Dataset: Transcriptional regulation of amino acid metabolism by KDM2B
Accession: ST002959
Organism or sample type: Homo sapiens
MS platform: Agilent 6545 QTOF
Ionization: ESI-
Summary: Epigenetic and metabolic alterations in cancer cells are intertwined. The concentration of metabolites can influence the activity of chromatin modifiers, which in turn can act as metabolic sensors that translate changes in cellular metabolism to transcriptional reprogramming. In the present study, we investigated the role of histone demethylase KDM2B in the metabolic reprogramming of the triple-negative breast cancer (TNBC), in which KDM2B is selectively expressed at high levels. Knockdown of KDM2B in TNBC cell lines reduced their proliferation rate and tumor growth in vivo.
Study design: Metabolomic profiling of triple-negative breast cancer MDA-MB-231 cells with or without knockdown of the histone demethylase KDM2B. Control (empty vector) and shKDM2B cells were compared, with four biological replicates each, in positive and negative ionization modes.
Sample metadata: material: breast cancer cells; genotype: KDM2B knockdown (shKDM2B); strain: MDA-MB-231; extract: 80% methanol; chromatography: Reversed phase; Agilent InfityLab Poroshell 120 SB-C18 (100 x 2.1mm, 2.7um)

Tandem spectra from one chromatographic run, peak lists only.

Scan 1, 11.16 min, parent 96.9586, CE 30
78.957/75
79.956/4
96.958/100

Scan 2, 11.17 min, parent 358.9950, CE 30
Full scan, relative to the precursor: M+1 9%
130.017/5
215.012/6
254.986/100
278.989/10
298.992/4
315.032/5

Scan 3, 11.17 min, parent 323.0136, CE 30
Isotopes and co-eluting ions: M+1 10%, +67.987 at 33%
55.998/7
66.022/6
78.957/8
92.994/8
178.993/13
192.990/24
198.998/81
209.847/7
212.999/8
214.994/9
216.990/22
219.005/100
222.981/8
239.010/27
242.988/25
254.986/10
259.019/8
262.995/13
282.982/30
302.984/7

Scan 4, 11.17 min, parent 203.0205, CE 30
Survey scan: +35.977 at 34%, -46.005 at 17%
129.020/6
130.017/17
157.015/33
158.011/100
182.988/7

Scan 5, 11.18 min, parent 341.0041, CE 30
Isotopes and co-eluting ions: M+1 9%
70.897/5
216.990/60
232.986/4
236.997/100
257.002/21
260.980/6
277.010/5
280.984/8
300.993/5

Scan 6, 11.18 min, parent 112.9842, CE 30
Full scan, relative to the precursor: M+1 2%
68.994/100

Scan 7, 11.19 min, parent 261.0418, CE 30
129.020/26
130.017/100
131.012/62
217.036/16
218.031/25
243.030/9
244.029/8
261.043/10

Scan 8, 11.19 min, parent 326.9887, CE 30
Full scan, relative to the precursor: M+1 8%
134.023/8
242.988/100
266.987/24
286.993/8
307.000/6

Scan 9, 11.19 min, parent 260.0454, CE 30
128.024/4
129.020/57
130.017/100
131.012/28
216.038/11
217.033/30
218.031/10
242.034/6
243.031/14
260.046/8

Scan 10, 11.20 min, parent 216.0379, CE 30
78.958/2
85.012/5
86.008/11
87.005/6
129.020/2
130.017/3
133.009/2
134.172/2
146.986/2
152.996/2
166.992/4
171.030/5
176.995/6
197.003/8
198.027/3
199.025/7
216.038/100

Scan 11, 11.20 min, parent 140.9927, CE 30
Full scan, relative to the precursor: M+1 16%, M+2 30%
50.596/38
53.783/36
71.697/100
75.015/40
93.601/44
93.962/41
97.584/38

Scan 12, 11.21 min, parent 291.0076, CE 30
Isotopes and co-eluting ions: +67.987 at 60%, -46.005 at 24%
62.933/5
70.948/5
72.080/9
129.020/6
130.017/33
131.012/37
144.031/6
145.028/20
145.982/4
166.992/11
180.990/7
186.997/100
202.993/7
204.988/18
207.004/52
210.999/10
217.036/8
218.031/7
229.996/6
230.985/10
244.026/11
250.994/12
261.044/7
270.984/17
291.010/10

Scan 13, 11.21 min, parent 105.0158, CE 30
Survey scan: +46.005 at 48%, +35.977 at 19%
52.643/99
65.744/100
72.954/100
99.304/100

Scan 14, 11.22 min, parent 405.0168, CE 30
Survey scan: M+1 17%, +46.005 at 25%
119.850/7
156.814/9
240.988/71
254.986/17
256.983/9
260.996/100
281.002/68
284.980/13
301.007/9
304.984/10
324.994/12

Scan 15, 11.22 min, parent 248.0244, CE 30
103.000/8
112.984/8
115.020/11
130.015/16
130.991/55
168.989/7
173.027/13
174.022/66
175.019/44
176.997/14
178.993/13
180.988/18
182.988/8
186.999/14
188.997/14
198.998/9
201.021/17
202.020/81
203.015/66
206.987/14
209.002/9
217.033/23
218.031/100
219.027/50
220.029/11
221.027/7
226.992/17
228.990/49

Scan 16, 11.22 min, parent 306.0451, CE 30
130.015/13
131.012/24
173.027/15
174.024/99
175.019/100
181.006/6
216.990/9
218.031/5
220.986/9
242.988/8
244.029/13
244.982/11
246.999/6
261.044/6
262.039/18
263.035/9
264.988/6
266.987/22
287.039/24
288.034/68
289.033/23

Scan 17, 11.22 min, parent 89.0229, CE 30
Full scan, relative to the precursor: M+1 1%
59.012/5
70.947/3
72.956/5
89.023/100

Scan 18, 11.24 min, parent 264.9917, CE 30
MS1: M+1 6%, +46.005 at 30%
68.994/42
71.967/5
103.000/9
112.984/100
130.017/8
130.991/45
132.021/8
133.016/20
163.075/4
174.024/4
175.019/7
176.995/4
178.990/6
194.989/35
197.003/7
201.013/6
204.991/11
216.987/15
218.031/13
219.104/35
220.036/6
221.030/7
224.997/13
243.989/7
244.981/22
246.030/5
247.025/7
264.991/28

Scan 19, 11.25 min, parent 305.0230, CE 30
120.044/15
129.020/4
130.016/15
131.012/9
154.991/8
173.027/38
174.024/100
175.019/39
181.008/6
201.013/7
204.991/4
216.989/9
220.982/13
224.997/4
236.997/5
243.031/8
244.026/9
244.983/18
261.043/12
262.038/14
264.990/14
284.998/5
286.042/11
287.039/47
288.034/37

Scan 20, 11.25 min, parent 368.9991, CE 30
72.957/11
146.180/10
160.805/10
178.993/12
194.989/11
205.007/67
216.990/26
219.005/10
225.013/67
242.988/14
244.983/100
249.000/17
264.992/99
269.006/13
284.998/34

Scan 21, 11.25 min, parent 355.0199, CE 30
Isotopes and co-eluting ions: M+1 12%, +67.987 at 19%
70.979/12
85.909/5
154.991/6
204.988/22
206.985/5
210.999/45
231.005/100
242.988/5
251.013/36
254.990/7
270.980/10
274.997/18
285.002/4

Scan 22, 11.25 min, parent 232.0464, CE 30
57.055/1
59.012/2
86.009/4
87.005/5
95.069/2
99.924/3
101.004/5
102.004/6
103.000/2
106.119/1
115.919/3
116.995/3
145.028/2
164.996/3
166.992/4
169.007/2
187.043/3
190.991/5
192.990/4
200.019/2
204.991/4
210.999/5
212.996/5
232.047/100

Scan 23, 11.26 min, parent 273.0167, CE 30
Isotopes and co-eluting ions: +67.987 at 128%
58.969/9
70.072/22
83.049/13
116.995/15
128.023/9
129.020/39
130.015/25
143.035/21
144.033/12
164.996/14
166.992/17
169.008/57
189.014/17
192.990/21
204.988/27
208.982/16
212.999/41
232.982/100
252.990/54
255.122/13

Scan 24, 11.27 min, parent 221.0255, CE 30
89.004/15
92.995/6
131.012/13
154.991/28
161.001/6
174.024/33
175.019/100
176.018/7
181.008/8
185.874/10
191.014/8
192.990/9
200.997/8
203.015/5

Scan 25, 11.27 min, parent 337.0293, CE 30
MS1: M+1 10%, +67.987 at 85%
121.028/11
165.018/28
173.001/10
193.008/36
204.988/30
213.013/52
216.990/12
223.000/12
228.987/11
232.982/100
236.189/10
236.997/12
252.990/45
256.983/32
276.038/11

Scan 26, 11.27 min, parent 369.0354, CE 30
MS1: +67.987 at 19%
152.994/10
170.986/11
178.993/10
198.998/13
205.007/50
216.990/28
225.013/50
228.207/7
236.997/14
244.983/100
249.000/12
249.724/9
250.975/8
255.764/8
264.992/96
284.998/29

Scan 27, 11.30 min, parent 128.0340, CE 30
54.787/31
57.040/31
67.944/29
70.220/100
78.366/31
97.722/39
128.034/85

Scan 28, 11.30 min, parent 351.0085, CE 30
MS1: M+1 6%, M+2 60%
72.956/9
108.990/7
134.851/7
178.922/6
187.016/9
197.001/7
198.998/9
206.987/20
218.031/25
219.026/42
226.995/64
231.005/8
244.983/10
247.000/100
264.992/7
267.009/25
289.033/8
290.987/11
314.032/10
315.026/14
331.000/9
333.037/7

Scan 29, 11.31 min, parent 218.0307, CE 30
86.009/2
87.005/6
130.017/1
131.012/1
144.031/1
145.027/1
172.027/3
173.025/4
178.993/1
198.998/1
200.019/2
201.016/1
218.031/100

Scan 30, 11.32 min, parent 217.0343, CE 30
85.012/1
86.009/7
87.005/6
97.042/1
129.020/1
130.015/1
133.009/1
144.031/2
145.028/1
146.986/1
152.996/1
156.989/1
171.030/2
172.027/4
176.997/1
197.003/2
199.022/2
200.019/4
217.033/100
